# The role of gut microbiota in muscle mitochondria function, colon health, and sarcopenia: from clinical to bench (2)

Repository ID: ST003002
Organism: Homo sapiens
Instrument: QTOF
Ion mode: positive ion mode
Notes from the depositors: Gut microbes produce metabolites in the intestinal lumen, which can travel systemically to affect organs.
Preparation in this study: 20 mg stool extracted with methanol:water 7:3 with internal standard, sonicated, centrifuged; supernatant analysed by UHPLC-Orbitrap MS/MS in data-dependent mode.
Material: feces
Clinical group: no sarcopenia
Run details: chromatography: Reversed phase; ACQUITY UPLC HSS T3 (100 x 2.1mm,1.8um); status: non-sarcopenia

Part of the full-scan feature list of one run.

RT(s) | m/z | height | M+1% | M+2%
257 | 570.9 | 1.5e3 | - | -
257 | 573.3 | 1.2e3 | - | -
257 | 331.1 | 6.7e2 | - | -
257 | 575.3 | 6.1e2 | - | -
257 | 904.0 | 2.8e2 | - | -
257 | 130.2 | 3.0e2 | - | -
258 | 682.9 | 1.8e3 | 29 | -
258 | 683.4 | 1.2e3 | - | -
258 | 685.9 | 6.0e2 | - | -
258 | 103.0 | 3.4e2 | - | -
258 | 685.4 | 1.0e3 | 38 | -
258 | 729.9 | 3.1e2 | - | -
258 | 926.0 | 3.1e2 | - | -
259 | 926.5 | 3.4e2 | - | -
259 | 277.1 | 8.9e2 | - | -
259 | 597.3 | 8.6e2 | - | -
259 | 597.8 | 3.4e2 | - | -
260 | 317.1 | 6.1e2 | - | -
260 | 602.8 | 5.8e2 | - | -
260 | 707.9 | 5.6e2 | - | -
260 | 301.1 | 5.0e2 | - | -
260 | 744.4 | 3.2e2 | - | -
260 | 699.9 | 1.8e3 | - | -
260 | 704.9 | 1.6e3 | 38 | -
260 | 705.4 | 1.1e3 | - | -
260 | 707.4 | 9.5e2 | - | -
260 | 948.0 | 4.9e2 | - | -
261 | 57.1 | 4.4e2 | - | -
261 | 948.5 | 4.2e2 | - | -
261 | 264.1 | 5.1e2 | - | -
262 | 276.1 | 5.7e2 | - | -
262 | 55.1 | 5.0e2 | - | -
262 | 970.6 | 4.3e2 | - | -
262 | 617.4 | 1.8e3 | - | -
262 | 721.4 | 1.7e3 | 35 | -
262 | 721.9 | 1.2e3 | - | -
262 | 726.9 | 1.1e3 | 43 | -
262 | 727.4 | 7.8e2 | - | -
262 | 619.3 | 7.5e2 | - | -
262 | 729.4 | 6.6e2 | - | -
